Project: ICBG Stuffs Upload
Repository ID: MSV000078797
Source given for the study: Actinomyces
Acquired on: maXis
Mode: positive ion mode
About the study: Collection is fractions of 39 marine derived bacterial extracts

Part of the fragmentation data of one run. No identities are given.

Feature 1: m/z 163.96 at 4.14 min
124.98/10000|119.93/2778|142.99/2732|133.98/2639|106.97/2546|115.97/2546|97.96/2500|88.95/2361|103.04/2361|116.93/1898|117.97/1898|134.98/1666|156.96/1666|112.96/1343|163.97/926|125.92/833|116.10/695

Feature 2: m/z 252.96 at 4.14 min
234.94/10000|216.94/8052|198.93/7598|252.95/4800|200.94/3350|230.93/3201|180.91/3149|236.97/2600|226.84/2549|164.98/2500|234.41/2500|174.56/2450|174.98/2450|106.21/2400|156.98/2400|174.44/2400|121.92/2350|218.92/2250|234.99/2250|176.33/2150|63.14/2100|91.08/2100

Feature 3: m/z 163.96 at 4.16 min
124.97/10000|138.95/5303|133.98/4819|147.07/3735|111.96/3613|97.96/3433|135.94/3433|95.98/3374|96.95/3313|98.96/3193|163.96/3193|106.97/3132|106.94/2891|133.76/2710|156.96/2710|140.03/2651|90.95/2590|155.07/2590|67.55/2529|113.81/2529|115.97/2350|107.96/2169

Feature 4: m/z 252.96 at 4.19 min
198.93/10000|234.95/7056|180.93/3850|252.95/2815|216.94/2524|208.93/1813|239.94/1715|126.58/1650|175.94/1586|230.95/1586|120.95/1489|180.96/1489|109.48/1456|55.30/1423|162.96/1423|183.92/1423|217.93/1423|249.93/1423|119.11/1392|204.91/1392|90.76/1359|144.87/1359

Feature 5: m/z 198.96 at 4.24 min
156.96/10000|174.97/8545|138.95/6104|158.97/6104|120.95/5581|175.97/5176|134.94/4534|138.96/4243|140.96/4243|130.57/3662|140.96/3604|176.99/3313|194.99/3313|113.24/3198|125.93/3140|168.97/3081|100.30/3022|105.07/2908|139.95/2849|124.45/2732|161.96/2732|180.73/2732

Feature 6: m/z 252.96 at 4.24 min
198.92/10000|234.95/7314|236.94/3682|216.94/3333|148.99/3184|142.27/3035|203.93/2935|134.95/2886|218.94/2786|212.99/2686|208.93/2637|185.02/2588|204.45/2588|194.91/2537|96.00/2388|176.99/2388|238.92/2339|69.11/2289|72.36/2239|156.97/2239|166.93/2189|165.11/2140

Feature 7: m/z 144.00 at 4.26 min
133.98/10000|115.97/6528|88.95/6211|104.01/5581|97.96/5474|116.93/5474|106.96/5366|124.81/4631|134.94/4316|55.31/3474

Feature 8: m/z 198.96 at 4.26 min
174.97/10000|156.97/7734|138.96/5640|152.95/3845|134.97/3162|158.97/2734|176.97/2649|97.99/2478|112.94/2393|139.97/2393|83.06/2350|170.96/2307|120.95/2179|81.33/2136|140.96/2008|67.27/1965|148.96/1965|81.07/1923|89.81/1923|158.96/1923|194.99/1923|105.89/1837

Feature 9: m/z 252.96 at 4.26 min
234.95/10000|216.94/7876|198.92/6704|198.95/4580|180.92/3855|252.94/3743|200.96/3408|222.42/3408|190.58/3352|205.46/3352|201.92/3184|194.95/3018|195.91/3018|175.43/2961|221.94/2961|235.96/2961|139.76/2849|97.61/2793|168.96/2681|200.91/2681|252.97/2571|132.91/2458

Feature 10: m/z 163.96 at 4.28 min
124.98/10000|97.96/6201|120.94/4470|115.97/3911|163.97/3799|142.99/3184|134.98/3018|88.95/2961|133.98/2905|134.94/2849|138.96/2793|125.98/2625|127.94/2571|126.97/2515|131.93/2402|140.97/2012|116.05/1956|135.94/1899|104.95/1732|116.93/1285|56.35/615|89.45/559

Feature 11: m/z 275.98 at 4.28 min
234.95/10000|198.93/5693|216.94/4902|103.98/2490|200.93/2490|235.95/2490|191.96/2332|152.96/2292|253.92/2095|108.42/2015|254.96/2015|116.93/1976|180.92/1976|197.14/1976|202.49/1976|135.95/1937|260.92/1897|160.90/1740|162.94/1740|68.95/1699|212.94/1660|230.93/1660

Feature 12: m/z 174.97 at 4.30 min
138.95/10000|120.95/3713|156.96/3672|116.94/3628|152.95/3628|174.97/3291|133.97/2786|58.45/2448|157.97/2405|117.30/2363|133.97/2363|154.96/2363|118.93/2321|112.28/2279|164.98/2279|122.96/2236|123.73/2236|125.47/2194|163.96/2194|145.94/2025|119.70/1984|96.86/1857

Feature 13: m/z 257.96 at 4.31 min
234.94/10000|236.94/8818|216.94/7310|192.92/7095|200.89/6880|193.08/6558|223.93/6343|220.90/6235|106.96/5806|254.97/5806|158.93/5698|217.92/5376|212.92/5269|104.90/5161|198.92/5161|230.93/4839|253.96/4839|64.83/4731|218.94/4624|182.90/4517|174.98/4409|235.94/4409

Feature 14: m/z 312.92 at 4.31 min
276.91/10000|294.92/9360|230.90/6704|269.18/6489|193.11/6172|258.90/5640|233.88/5532|269.95/5317|247.89/5000|258.94/5000|214.93/4788|278.92/4680|227.89/4575|249.88/4575|259.90/4575|312.92/4575|192.92/4363|206.89/4255|240.89/4255|295.91/4255|171.10/4043|286.89/3936

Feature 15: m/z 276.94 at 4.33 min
234.95/10000|216.94/3127|194.91/2981|198.93/2910|87.35/2617|134.94/2400|116.94/2109|235.95/2073|58.69/1891|121.76/1891|254.90/1891|217.95/1672|146.93/1637|211.94/1637|124.90/1600|162.93/1600|165.90/1600|185.90/1600|236.95/1600|86.85/1564|230.94/1564|182.92/1527

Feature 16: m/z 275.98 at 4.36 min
234.95/10000|216.94/4026|212.93/3362|88.56/2744|46.44/2654|128.68/2478|183.92/2478|269.91/2478|207.91/2301|152.94/2257|213.92/2257|49.88/2212|198.94/2168|149.01/2124|219.94/2124|252.97/2124|190.41/2080|244.17/2080|233.03/1947|190.91/1858|134.94/1814|141.83/1770

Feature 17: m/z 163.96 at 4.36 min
133.98/10000|54.82/6528|97.96/6123|136.94/5610|118.94/5508|106.97/5000|120.95/5000|116.94/4490|134.94/4285|124.97/3979|145.93/3877|134.07/1428|147.09/1428|135.02/1021

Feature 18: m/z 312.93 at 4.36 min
312.93/10000|294.92/8506|276.91/7715|312.95/4568|278.16/4172|249.46/4094|258.91/3857|167.43/3779|225.90/3623|239.86/3623|201.08/3542|214.91/3542|295.92/3542|124.03/3464|184.89/3464|252.05/3464|278.91/3464|166.97/3386|269.91/3228|226.89/3149|251.89/3149|269.09/3149

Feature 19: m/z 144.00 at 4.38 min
124.97/10000|58.93/6343|97.96/5913|138.95/5591|116.47/5161|115.97/4946|116.00/4946|66.72/4839|120.94/4839|106.97/4409|48.77/4087|98.97/4087|125.98/3225|134.93/3118|128.96/2151|118.94/753

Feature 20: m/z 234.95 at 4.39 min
198.93/10000|216.94/6279|150.91/6060|234.96/5254|203.91/4526|186.94/4014|93.50/3796|131.51/3650|200.96/3503|221.92/3284|132.95/3213|217.93/3213|100.95/3140|184.98/3140|218.94/3066|230.92/3066|173.95/2993|120.95/2920|54.86/2847|134.94/2773|138.96/2773|118.92/2554

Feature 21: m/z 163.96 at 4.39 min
124.97/10000|106.96/7852|163.96/7095|133.98/6665|115.96/5913|106.07/5161|116.93/5161|138.94/5161|135.94/4946|116.47/4839|152.96/4624|136.95/4517|132.05/4194|142.99/3979|105.00/3872|145.95/3765|106.99/3333|104.01/3010

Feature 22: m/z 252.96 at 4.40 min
234.95/10000|198.93/8257|216.94/7266|252.96/3821|235.95/3159|150.08/2878|193.91/2878|193.95/2878|120.46/2783|189.42/2783|136.90/2688|167.92/2688|218.95/2688|141.01/2642|200.94/2500|180.92/2452|145.78/2406|164.97/2358|164.92/2311|103.76/2264|156.97/2264|236.88/2217

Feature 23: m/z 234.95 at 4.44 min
234.95/10000|180.92/2810|200.95/2761|55.98/2620|164.92/2571|199.93/2571|232.96/2524|216.95/2476|140.02/2333|198.93/2238|200.91/2190|174.98/2142|175.97/2142|218.93/2000|86.99/1952|173.02/1904|150.97/1857|158.97/1857|196.95/1857|75.09/1761|217.94/1714|141.59/1666

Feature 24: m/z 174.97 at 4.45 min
138.95/10000|156.96/9248|116.93/5688|134.94/5625|174.97/4624|154.95/3625|172.97/3625|96.94/3562|133.99/3562|127.94/3374|138.97/3313|106.97/3125|134.48/3125|153.95/3125|140.95/2937|98.47/2876|101.95/2876|61.31/2812|173.47/2812|175.02/2749|118.94/2688|158.97/2688

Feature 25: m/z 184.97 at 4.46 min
133.98/10000|124.97/5000|115.97/4714|152.95/4285|97.96/3572|142.98/2856|163.96/2856|181.91/2810|106.97/2715|118.94/2666|184.97/2571|122.95/2428|134.94/2428|71.70/2333|120.95/2238|122.85/2238|154.95/2238|62.78/2190|139.96/2190|143.48/2190|120.97/2142|160.91/2142

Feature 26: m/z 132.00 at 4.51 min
124.97/10000|115.97/7349

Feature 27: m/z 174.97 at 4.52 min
138.95/10000|174.97/9312|156.96/5801|157.98/4504|140.96/4199|89.45/3665|115.97/3665|143.48/3435|166.96/3435|125.49/3359|156.48/3281|127.95/3130|87.61/2976|134.94/2976|152.95/2825|116.93/2671|140.58/2595|158.97/2520|125.93/1832|143.60/1527|157.64/382

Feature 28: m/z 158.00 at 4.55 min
133.98/10000|134.94/3508|73.50/2461|98.46/2461|116.97/2408|88.49/2303|124.97/2146|138.96/2146|143.99/2146|46.77/1832|94.34/1832|152.95/1727|122.86/942

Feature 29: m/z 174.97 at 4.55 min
174.98/10000|138.95/9580|156.96/6714|158.98/5386|98.46/5034|133.98/4546|106.96/3987|139.96/3987|157.98/3706|157.96/3428|59.13/2937|115.97/2866|138.97/2798|142.99/2588|164.46/2517|67.58/2448|134.94/2448|116.94/2378|134.48/2028|81.20/1818

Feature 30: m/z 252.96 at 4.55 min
198.92/10000|234.95/9946|216.94/5361|236.96/5259|212.92/3455|222.42/3093|239.92/2886|239.40/2783|138.85/2732|196.99/2681|210.91/2474|99.64/2268|149.90/2268|156.97/2217|180.92/2217|246.90/2217|130.93/2166|181.90/2166|233.68/2166|72.52/2113|87.82/2113|220.67/2062

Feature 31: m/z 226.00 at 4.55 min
156.97/10000|158.98/8877|184.97/7549|200.94/6528|138.97/6226|56.10/5713|174.99/5308|195.92/5308|189.96/5205|120.95/5000|69.65/4897|140.95/4897|191.45/4795|209.94/4795|166.96/4285|66.48/4185|116.93/3877|185.96/3877|137.05/3674|86.50/3572|96.21/3572|122.97/3164

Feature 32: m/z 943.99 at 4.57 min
943.99/10000|787.29/6450|60.20/4485|797.65/3738|172.21/3645|777.62/3552|862.37/3552|789.71/3364|809.75/2803|786.65/2710|326.78/2617|783.62/2524|935.10/2430|840.61/2336|335.71/1495|206.93/467|554.87/467

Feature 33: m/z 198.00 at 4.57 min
138.96/10000|140.96/7759|174.97/6606|156.97/6123|158.97/5518|157.98/3757|62.32/3577|129.45/3577|139.98/3577|112.54/3516|109.78/3274|155.72/3091|167.02/3091|150.96/3030|82.19/2969|113.54/2969|125.06/2910|176.98/2910|194.97/2910|120.95/2849|139.95/2788|134.95/2727

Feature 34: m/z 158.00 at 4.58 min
124.97/10000|134.48/8296|88.95/6172|143.49/5249|116.93/4751|138.96/4539|133.98/4326|151.88/4326|115.97/4185|138.34/4185|107.46/3831|97.00/3760|106.96/3689|134.94/3120|97.95/2766|143.99/2766|138.94/2695|108.96/2625|87.41/2198|145.64/2057|98.46/1986|118.97/1986

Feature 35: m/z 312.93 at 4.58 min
294.91/10000|296.92/8579|276.91/6758|258.89/5879|269.93/4324|216.94/3784|258.93/3716|295.93/3647|174.91/3513|271.88/3513|145.05/3445|206.42/3445|244.92/3445|206.88/3379|277.92/3379|259.89/3311|294.95/3242|159.04/3176|188.38/3176|260.42/3176|263.92/3040|280.89/3040

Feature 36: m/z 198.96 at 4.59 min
156.96/10000|158.97/9468|138.96/8843|174.97/7632|122.95/5312|176.98/5122|120.95/3721|140.96/3333|116.93/3188|141.05/3044|150.95/2996|198.95/2898|134.94/2803|157.97/2803|175.97/2705|161.95/2610|92.39/2463|106.99/2463|159.97/2463|63.02/2367|92.11/2367|121.00/2319

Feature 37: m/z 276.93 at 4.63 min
234.95/10000|216.94/7476|120.96/4204|217.94/3540|152.95/3318|198.93/3318|116.93/2788|186.58/2478|208.93/2434|148.41/2345|180.93/2257|133.90/2212|199.94/2212|194.94/2080|218.94/2035|73.29/1814|134.96/1814|167.92/1814|198.97/1814|212.92/1814|269.91/1814|245.10/1770

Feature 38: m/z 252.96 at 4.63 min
234.95/10000|252.95/5845|198.93/5640|178.92/4717|216.94/3845|208.92/3640|217.93/3281|217.44/2974|172.41/2922|198.02/2769|138.97/2717|230.94/2717|170.50/2666|46.96/2615|151.45/2615|234.85/2615|199.92/2563|55.54/2461|248.96/2461|120.96/2410|119.09/2205|236.95/2153

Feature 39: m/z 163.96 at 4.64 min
142.99/10000|133.98/7632|156.96/7104|115.97/5703|88.95/5352|104.49/5264|122.95/5176|124.98/5088|134.98/4561|89.45/4473|120.94/4385|134.96/4299|97.96/4211|106.96/4211|47.66/4124|96.09/4036|116.95/3772|125.97/3772|125.08/3684|132.04/3596|138.09/3596|125.55/3333

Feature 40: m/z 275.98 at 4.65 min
234.95/10000|198.93/9507|216.94/6831|235.95/3564|154.91/3318|69.09/2971|200.93/2971|180.95/2773|214.91/2524|257.10/2476|152.95/2426|156.97/2377|79.57/2278|236.94/2178|273.92/2178|134.94/2129|261.15/2030|204.93/1931|216.89/1931|48.15/1881|56.30/1881|162.94/1881

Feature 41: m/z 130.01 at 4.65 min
116.93/10000|103.92/2910

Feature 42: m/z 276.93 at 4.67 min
198.93/10000|234.95/7656|236.94/4453|116.93/4375|195.94/4297|216.94/4297|252.92/4297|170.96/4141|174.03/4141|117.81/3984|180.92/3984|201.92/3750|110.59/3594|168.93/3438|200.92/3438|203.95/3281|162.94/3203|261.93/3203|180.04/3125|182.91/3047|180.95/2969|194.92/2969

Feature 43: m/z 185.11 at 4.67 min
106.97/10000|88.95/9312|124.97/8550|142.99/7588|133.98/7104|143.99/4690|115.97/4207|164.46/4207|134.48/4138|138.95/3931|163.88/3862|45.90/3447|156.97/3447|117.93/3311|143.48/3311|127.98/3171|174.98/3171|97.96/3035|73.48/2896|182.98/2896|160.61/2759|143.03/2690

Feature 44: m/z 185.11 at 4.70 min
133.98/10000|97.96/6782|125.48/3450|145.96/3391|88.96/3274|96.99/3157|139.97/3157|175.97/3157|115.97/3101|118.94/3101|124.98/3101|135.98/3101|174.96/3101|95.19/2925|115.99/2866|107.46/2808|122.95/2749|138.96/2632|134.96/2573|148.94/2573|154.99/2573|154.95/2515

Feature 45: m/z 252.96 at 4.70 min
234.95/10000|168.93/5127|252.95/4619|216.94/3909|236.96/3350|230.93/3047|60.85/2996|159.20/2742|217.96/2742|138.96/2690|192.98/2639|145.95/2588|164.24/2588|215.43/2539|235.95/2488|196.07/2437|61.76/2385|194.84/2335|198.93/2335|140.00/2284|145.17/2284|199.10/2284

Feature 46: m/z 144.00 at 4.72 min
133.98/10000|51.79/6914|135.94/5850|121.94/5532|97.96/5425|134.94/5317|106.98/5215|106.96/5000|89.45/4893|88.95/4575|116.24/4575|116.95/4468|138.95/4468|104.95/4363|103.06/4148|131.96/4148|116.93/3831|118.59/2234

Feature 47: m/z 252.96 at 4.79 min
198.92/10000|234.94/9902|235.95/9209|198.93/9111|194.91/5942|223.49/5645|216.96/5444|208.93/4951|137.30/4753|210.92/4653|221.58/4653|229.91/4653|173.11/4556|77.96/4456|166.59/4355|212.92/4355|114.45/4060|252.97/4060|213.94/3960|230.94/3762|68.34/3665|186.94/3665

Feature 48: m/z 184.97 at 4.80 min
133.98/10000|124.97/7437|106.96/6582|88.96/5215|142.98/5127|164.46/5044|145.95/4785|97.96/4614|156.97/4358|125.48/4187|184.97/4016|128.23/3845|134.48/3845|145.98/3845|116.47/3760|125.97/3760|134.94/3589|174.98/3503|80.00/2991|104.96/2905|164.96/2905|116.93/2734

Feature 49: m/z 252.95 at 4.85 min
234.95/10000|198.93/5264|216.94/4612|230.93/3999|180.92/3347|235.94/2817|112.08/2532|208.93/2205|213.41/2205|160.87/2123|168.92/2123|237.95/2123|239.93/2081|137.77/2041|201.94/2041|199.92/1919|200.92/1877|139.51/1796|223.93/1796|200.94/1755|217.94/1755|231.42/1755

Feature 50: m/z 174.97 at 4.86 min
174.98/10000|156.96/7461|134.94/4478|174.89/4478|133.98/4329|92.58/4104|99.95/4104|118.97/3806|172.99/3657|138.93/3433|173.46/3359|140.96/3135|138.96/3059|156.98/3059|174.99/3059|174.99/2910|115.97/2686|157.10/2612|118.93/2239|120.94/1791|139.06/1493|141.10/1493

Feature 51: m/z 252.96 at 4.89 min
234.94/10000|198.92/9780|216.93/8154|176.90/6846|240.93/6304|149.73/6196|216.98/6196|192.13/5869|230.92/5654|180.92/5435|194.91/5327|199.96/5220|191.95/4890|196.10/4890|216.94/4890|217.95/4890|165.02/4348|183.92/4238|174.91/4131|127.66/3914|137.89/3914|177.91/3914

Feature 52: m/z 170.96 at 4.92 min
134.94/10000|116.93/7607|139.07/6089|117.97/5762|82.31/5435|115.97/5327|133.98/5220|152.95/4456|138.95/4238|135.94/4021|142.64/4021|170.97/3914|88.99/3804|113.96/3696|139.50/3696|107.37/2174|135.14/1631|124.97/1196

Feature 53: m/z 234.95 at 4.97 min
234.96/10000|198.93/6733|139.16/6138|181.92/5547|168.93/5444|138.96/5249|156.97/5049|193.98/4753|175.12/4556|223.44/4556|85.30/4355|150.91/4355|216.92/4258|101.95/4060|198.96/4060|180.92/3960|208.93/3960|106.34/3862|218.94/3862|216.96/3762|185.94/3665|156.90/3564

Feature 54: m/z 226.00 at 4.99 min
174.99/10000|142.97/6382|160.93/6274|104.96/6064|84.12/5532|158.97/4893|137.10/4788|170.05/4788|166.96/4575|138.97/4468|170.97/4363|179.92/4363|97.79/4255|140.96/4148|191.07/4148|59.93/4043|145.94/3936|176.99/3936|176.95/3831|63.85/3723|120.96/3723|117.93/3618

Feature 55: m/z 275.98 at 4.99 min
234.95/10000|198.93/4856|180.92/4375|172.69/3606|199.92/3557|150.91/2981|92.53/2932|45.68/2837|69.75/2739|211.92/2644|221.46/2644|244.41/2644|177.82/2595|116.94/2500|221.92/2500|235.95/2500|216.95/2452|136.94/2307|162.92/2163|185.02/2163|196.91/2163|79.22/2068

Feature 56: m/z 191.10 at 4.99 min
152.95/10000|122.10/5498|145.75/4417|163.96/4333|109.10/4250|118.94/4084|169.45/3667|173.11/3584|123.96/2749|116.93/2333|145.52/2084|169.95/1166

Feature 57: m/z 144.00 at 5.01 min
116.93/10000|133.99/6167|134.94/5889|115.97/5420|106.96/4954|134.08/4766|95.66/4580|133.95/3364|104.02/2898|128.76/1963|143.63/1495

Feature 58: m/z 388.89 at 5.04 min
389.25/10000|273.04/3484|352.86/3147|167.49/2979|296.84/2585|202.11/2472|316.85/2472|210.88/2360|237.88/2303|285.86/2303|140.04/2247|185.95/2247|149.02/2079|88.67/2023|295.93/1967|336.92/1967|318.87/1910|257.91/1854|365.25/1798|159.06/1686|292.90/1686|334.87/1630

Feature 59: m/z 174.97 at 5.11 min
156.96/10000|138.95/7686|174.97/4565|159.87/3469|52.98/3411|116.94/3296|98.46/3237|108.50/3123|106.96/3064|158.96/3064|164.47/3064|134.97/3005|96.79/2659|124.97/2600|136.98/2544|152.95/2544|138.98/2428|120.96/2369|122.95/2312|56.11/1908|49.61/1849|134.94/1792

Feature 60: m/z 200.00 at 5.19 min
138.96/10000|158.97/8584|140.96/5864|120.96/5391|156.97/5132|174.98/4661|176.98/4292|154.78/3088|157.02/2776|127.10/2722|123.95/2617|148.97/2617|50.67/2408|68.00/2408|116.93/2408|128.58/2408|59.05/2356|122.95/2356|91.58/2146|139.96/2146|160.91/2146|101.95/2042

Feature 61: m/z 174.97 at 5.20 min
156.96/10000|174.98/4341|134.94/3025|118.05/2206|133.98/2170|104.95/2100|125.48/1851|116.78/1780|173.00/1780|57.00/1743|103.31/1602|116.94/1566|122.96/1566|159.76/1566|70.62/1531|117.93/1494|131.09/1494|120.95/1459|152.95/1459|168.92/1423|170.96/1388|157.95/1353

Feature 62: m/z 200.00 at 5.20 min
122.95/10000|120.95/9492|174.97/8560|176.98/5850|156.97/5679|138.98/5591|60.91/4915|158.97/4746|197.05/4746|83.70/4407|86.21/4153|138.96/4067|87.75/3982|116.98/3982|194.91/3899|154.97/3813|98.51/3728|140.97/3560|162.97/3389|157.96/3220|85.23/3135|139.95/3135

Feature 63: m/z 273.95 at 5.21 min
234.96/10000|198.93/4402|216.94/3423|234.90/3315|116.93/3098|212.92/2935|176.90/2881|152.95/2771|235.95/2771|216.98/2717|183.44/2500|176.93/2445|246.39/2445|141.22/2391|120.96/2283|94.59/2228|167.69/2228|194.91/2228|204.10/2228|269.91/2228|180.91/2010|180.95/2010
